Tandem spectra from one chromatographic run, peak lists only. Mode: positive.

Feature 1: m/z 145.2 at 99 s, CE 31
strong (>30%): 85.1 127.0
medium (5-30%): 86.2 103.2
weak (<5%): 99.1

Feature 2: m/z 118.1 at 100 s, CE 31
strong (>30%): 72.1

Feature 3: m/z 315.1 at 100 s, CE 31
strong (>30%): 298.1
medium (5-30%): 210.0 193.1 297.4 169.1 186.0 279.1 256.0 299.1 130.1

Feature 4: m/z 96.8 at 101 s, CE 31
strong (>30%): 79.2 69.1
medium (5-30%): 55.2 68.0 67.1
weak (<5%): 96.5 70.1

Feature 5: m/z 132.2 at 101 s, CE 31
strong (>30%): 86.2

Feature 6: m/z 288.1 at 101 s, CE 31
strong (>30%): 270.1

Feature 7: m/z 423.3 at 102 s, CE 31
strong (>30%): 207.1 235.0 136.1
medium (5-30%): 405.5 271.3 208.2 280.3 336.0 236.1 156.2

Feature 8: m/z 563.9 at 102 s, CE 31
strong (>30%): 485.9 503.5
medium (5-30%): 235.1 207.1 518.3 504.5 548.5 539.9 540.6 275.1

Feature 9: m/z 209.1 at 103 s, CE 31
strong (>30%): 192.1

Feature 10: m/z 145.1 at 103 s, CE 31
strong (>30%): 85.1 127.1
medium (5-30%): 86.2 103.2 126.5
weak (<5%): 99.1

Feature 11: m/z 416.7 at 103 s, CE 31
strong (>30%): 209.1
medium (5-30%): 192.1 251.2 253.1 252.3 399.2 398.1
weak (<5%): 397.0 330.4 146.2

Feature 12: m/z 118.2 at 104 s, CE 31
strong (>30%): 72.1

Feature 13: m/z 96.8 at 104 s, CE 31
strong (>30%): 69.1 55.1 79.1 68.2
medium (5-30%): 97.0 70.3 80.1

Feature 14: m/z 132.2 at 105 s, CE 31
strong (>30%): 86.1

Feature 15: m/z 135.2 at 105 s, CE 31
strong (>30%): 89.1

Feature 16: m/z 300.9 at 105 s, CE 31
strong (>30%): 169.0

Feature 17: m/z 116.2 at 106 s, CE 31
strong (>30%): 70.1
medium (5-30%): 84.1

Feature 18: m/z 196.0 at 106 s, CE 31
strong (>30%): 164.0 178.1 154.2 138.2
medium (5-30%): 89.1 133.2 177.1 149.1 179.0 137.1

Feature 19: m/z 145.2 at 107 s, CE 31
strong (>30%): 85.1 127.1
medium (5-30%): 86.1
weak (<5%): 103.1

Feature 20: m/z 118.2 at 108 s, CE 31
strong (>30%): 72.1

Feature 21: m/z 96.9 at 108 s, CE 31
strong (>30%): 69.1 79.2
medium (5-30%): 55.2 68.1

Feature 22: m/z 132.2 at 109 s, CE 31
strong (>30%): 86.2

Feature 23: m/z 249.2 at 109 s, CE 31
strong (>30%): 137.1 178.2
medium (5-30%): 249.2 113.1 85.1 122.2 95.1 221.1 81.1 138.2

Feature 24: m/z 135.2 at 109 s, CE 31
strong (>30%): 89.1
weak (<5%): 107.1

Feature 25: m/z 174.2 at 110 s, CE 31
strong (>30%): 128.2
medium (5-30%): 127.2 129.2
weak (<5%): 157.2

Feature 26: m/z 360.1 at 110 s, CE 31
strong (>30%): 198.1

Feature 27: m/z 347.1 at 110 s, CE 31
strong (>30%): 174.3
medium (5-30%): 128.3

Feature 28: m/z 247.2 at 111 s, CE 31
strong (>30%): 118.2 230.1
medium (5-30%): 72.1 229.2 184.1

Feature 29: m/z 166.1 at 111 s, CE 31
strong (>30%): 120.1
weak (<5%): 149.1

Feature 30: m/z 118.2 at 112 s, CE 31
strong (>30%): 72.1

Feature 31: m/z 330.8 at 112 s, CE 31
strong (>30%): 166.1
medium (5-30%): 120.2
weak (<5%): 313.1

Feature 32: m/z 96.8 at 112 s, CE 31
strong (>30%): 97.2 55.4 69.3
medium (5-30%): 78.8

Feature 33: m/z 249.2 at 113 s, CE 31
strong (>30%): 137.1 178.2
medium (5-30%): 249.2 113.2 85.1 95.2 122.1 221.2 179.2 81.2

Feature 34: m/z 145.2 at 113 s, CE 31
strong (>30%): 85.1 127.1
medium (5-30%): 86.2 103.2
weak (<5%): 99.2

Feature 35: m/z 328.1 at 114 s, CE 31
strong (>30%): 310.1

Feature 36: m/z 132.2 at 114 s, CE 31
strong (>30%): 86.2

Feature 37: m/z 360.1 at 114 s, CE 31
strong (>30%): 198.1
weak (<5%): 180.2

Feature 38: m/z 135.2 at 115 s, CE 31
strong (>30%): 89.1
weak (<5%): 107.1

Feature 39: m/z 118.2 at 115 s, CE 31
strong (>30%): 72.1

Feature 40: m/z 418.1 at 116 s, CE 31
strong (>30%): 274.0 292.0 401.0 256.0 144.2 386.2
medium (5-30%): 237.0 357.2 382.0 169.1

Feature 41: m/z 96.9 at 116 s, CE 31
strong (>30%): 69.1 79.1 55.2
medium (5-30%): 97.2 69.9 88.1
weak (<5%): 66.9

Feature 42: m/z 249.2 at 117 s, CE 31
strong (>30%): 137.2 178.2
medium (5-30%): 113.2 249.2 85.2 95.1 221.2 122.2 81.1 138.2

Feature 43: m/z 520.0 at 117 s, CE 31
strong (>30%): 196.1
medium (5-30%): 358.1
weak (<5%): 357.5

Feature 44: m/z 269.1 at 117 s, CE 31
strong (>30%): 252.0
medium (5-30%): 223.1 206.0
weak (<5%): 253.1

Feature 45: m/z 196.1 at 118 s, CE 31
strong (>30%): 168.1 121.1 164.0
medium (5-30%): 181.0 133.1 89.1 169.1 177.1 140.1 196.1

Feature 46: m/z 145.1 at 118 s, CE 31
strong (>30%): 85.1 127.1
medium (5-30%): 86.1
weak (<5%): 103.2 99.1

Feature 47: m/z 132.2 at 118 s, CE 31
strong (>30%): 86.3

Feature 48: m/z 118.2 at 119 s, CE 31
strong (>30%): 72.1

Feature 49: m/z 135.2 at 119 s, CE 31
strong (>30%): 89.1

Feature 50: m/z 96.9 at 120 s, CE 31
strong (>30%): 69.2 79.1 55.2
medium (5-30%): 68.2 97.2 78.0
weak (<5%): 70.1 66.9

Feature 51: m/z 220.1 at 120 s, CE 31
strong (>30%): 202.1 90.1
medium (5-30%): 184.1
weak (<5%): 116.0 203.2 174.2

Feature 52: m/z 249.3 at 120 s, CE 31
strong (>30%): 137.1 178.2
medium (5-30%): 249.2 85.1 113.1 95.1 122.2 221.2 81.1 138.2

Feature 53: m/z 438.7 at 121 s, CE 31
strong (>30%): 421.3 223.1 196.2 420.3 337.3 276.0 378.2 409.3 430.8 426.3

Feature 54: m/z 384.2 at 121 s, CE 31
strong (>30%): 252.1
medium (5-30%): 253.2
weak (<5%): 221.2 220.2

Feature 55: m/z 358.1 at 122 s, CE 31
strong (>30%): 196.1
weak (<5%): 340.1 154.1

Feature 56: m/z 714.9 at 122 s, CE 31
strong (>30%): 358.0 693.4 357.3
medium (5-30%): 695.6 697.1 706.5 642.1 604.7 704.8 665.4

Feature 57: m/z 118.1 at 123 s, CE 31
strong (>30%): 72.1

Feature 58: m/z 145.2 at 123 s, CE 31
strong (>30%): 85.1 127.0
medium (5-30%): 86.2
weak (<5%): 103.1 99.1

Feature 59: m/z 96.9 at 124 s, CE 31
strong (>30%): 79.1 69.2 55.1
medium (5-30%): 97.2 67.1 82.3
weak (<5%): 68.1

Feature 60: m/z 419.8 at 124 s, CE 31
strong (>30%): 223.2
medium (5-30%): 152.1 224.2 401.1 402.8

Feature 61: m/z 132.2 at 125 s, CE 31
strong (>30%): 86.2

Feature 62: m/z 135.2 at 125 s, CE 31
strong (>30%): 89.2

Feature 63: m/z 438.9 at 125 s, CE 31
strong (>30%): 223.1
medium (5-30%): 152.1 224.1
weak (<5%): 355.9 135.1

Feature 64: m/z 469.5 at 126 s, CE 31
strong (>30%): 185.0 157.1 451.4
medium (5-30%): 450.2 256.1 448.1 186.1 430.1 158.3 454.3

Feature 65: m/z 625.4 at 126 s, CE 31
strong (>30%): 503.5 564.2 563.6 607.6
medium (5-30%): 540.3 571.8 579.7 601.6 572.6 504.4

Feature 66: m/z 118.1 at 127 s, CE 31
strong (>30%): 72.1

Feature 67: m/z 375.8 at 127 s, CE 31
strong (>30%): 185.0 157.2 235.0 207.1
medium (5-30%): 336.5 364.8 252.8 280.3 156.2 358.3

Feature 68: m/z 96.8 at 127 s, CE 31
strong (>30%): 79.1 69.3
medium (5-30%): 68.4 55.0

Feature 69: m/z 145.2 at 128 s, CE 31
strong (>30%): 85.1 127.1
medium (5-30%): 86.1
weak (<5%): 103.1 99.2

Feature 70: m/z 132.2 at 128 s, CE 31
strong (>30%): 86.1

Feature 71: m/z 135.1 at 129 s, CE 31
strong (>30%): 89.1
weak (<5%): 107.1

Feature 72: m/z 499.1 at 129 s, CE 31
strong (>30%): 370.1 440.1
medium (5-30%): 353.2 352.1 424.2 365.1 224.1 481.1
weak (<5%): 321.2

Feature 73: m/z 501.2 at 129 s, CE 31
strong (>30%): 372.1
medium (5-30%): 371.3 426.2 355.1 483.2 441.0
weak (<5%): 370.2

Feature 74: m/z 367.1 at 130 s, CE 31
strong (>30%): 349.1
medium (5-30%): 331.1 229.1
weak (<5%): 271.1

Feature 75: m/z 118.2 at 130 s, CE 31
strong (>30%): 72.1

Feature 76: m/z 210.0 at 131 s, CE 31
strong (>30%): 192.1 193.1
medium (5-30%): 191.2

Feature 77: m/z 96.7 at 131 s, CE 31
strong (>30%): 79.1 69.1
medium (5-30%): 68.4 55.2 82.3 78.2
weak (<5%): 67.2

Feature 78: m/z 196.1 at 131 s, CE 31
strong (>30%): 154.1 137.1
medium (5-30%): 179.0

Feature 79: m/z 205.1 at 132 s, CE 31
strong (>30%): 188.1

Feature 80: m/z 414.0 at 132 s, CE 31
strong (>30%): 210.1 205.1
medium (5-30%): 188.1 192.1 193.2 191.1
weak (<5%): 146.1

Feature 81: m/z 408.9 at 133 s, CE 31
strong (>30%): 205.2
medium (5-30%): 188.1

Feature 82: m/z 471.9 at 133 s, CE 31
strong (>30%): 223.1
medium (5-30%): 152.2 224.2
weak (<5%): 267.1 135.1 194.1 405.4

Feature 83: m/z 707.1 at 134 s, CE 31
strong (>30%): 596.1
medium (5-30%): 223.2 597.0
weak (<5%): 587.1

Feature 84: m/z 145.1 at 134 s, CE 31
strong (>30%): 85.1 127.1 118.1
medium (5-30%): 86.2 103.2
weak (<5%): 99.1

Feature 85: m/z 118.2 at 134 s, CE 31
strong (>30%): 72.2

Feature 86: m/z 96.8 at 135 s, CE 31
strong (>30%): 69.2 79.1 55.2
medium (5-30%): 97.1 67.3

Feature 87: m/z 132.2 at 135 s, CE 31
strong (>30%): 86.1

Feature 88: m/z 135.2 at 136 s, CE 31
strong (>30%): 89.1
weak (<5%): 107.1

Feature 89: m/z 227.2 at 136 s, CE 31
strong (>30%): 209.2
medium (5-30%): 100.1

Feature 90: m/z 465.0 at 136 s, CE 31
strong (>30%): 444.1 452.9
medium (5-30%): 189.0 446.3 395.4 409.1 445.0
weak (<5%): 447.1 438.1 457.0

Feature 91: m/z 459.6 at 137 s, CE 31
strong (>30%): 450.6 368.2 156.2 443.3 446.0
medium (5-30%): 449.9 427.5 377.1 412.3 395.3

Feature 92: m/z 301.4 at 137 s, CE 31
strong (>30%): 244.2 201.2 145.1
medium (5-30%): 220.2 245.2 160.1 159.1 203.3 230.3 202.2

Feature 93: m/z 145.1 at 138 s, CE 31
strong (>30%): 85.1 127.1
medium (5-30%): 86.1 103.1
weak (<5%): 99.1

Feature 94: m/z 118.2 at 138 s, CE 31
strong (>30%): 72.1

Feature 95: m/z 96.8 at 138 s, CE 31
strong (>30%): 79.1 69.0
medium (5-30%): 55.1 67.7 97.2 81.2

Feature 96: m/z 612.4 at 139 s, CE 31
strong (>30%): 574.7 600.3
medium (5-30%): 569.4 575.5 554.7 526.7 508.3 490.2 594.2 556.6

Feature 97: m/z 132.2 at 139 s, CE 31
strong (>30%): 86.2

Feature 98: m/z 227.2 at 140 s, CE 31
strong (>30%): 209.2
medium (5-30%): 100.2
weak (<5%): 210.2

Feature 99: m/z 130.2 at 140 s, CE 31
strong (>30%): 74.1 130.2
medium (5-30%): 57.1 84.1
weak (<5%): 112.1 75.2

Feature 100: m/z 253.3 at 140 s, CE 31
strong (>30%): 225.3
medium (5-30%): 226.3
weak (<5%): 154.1

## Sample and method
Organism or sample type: Rattus norvegicus
Mass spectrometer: Thermo Q Exactive Orbitrap
This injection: method: positive mode, reversed phase C18-PFP; material: brain tissue; chromatography: Reversed phase; ACE Excel 2 C18-PFP (100 x 2.1mm, 2um)
Project: Cocaine administration and withdrawal
Repository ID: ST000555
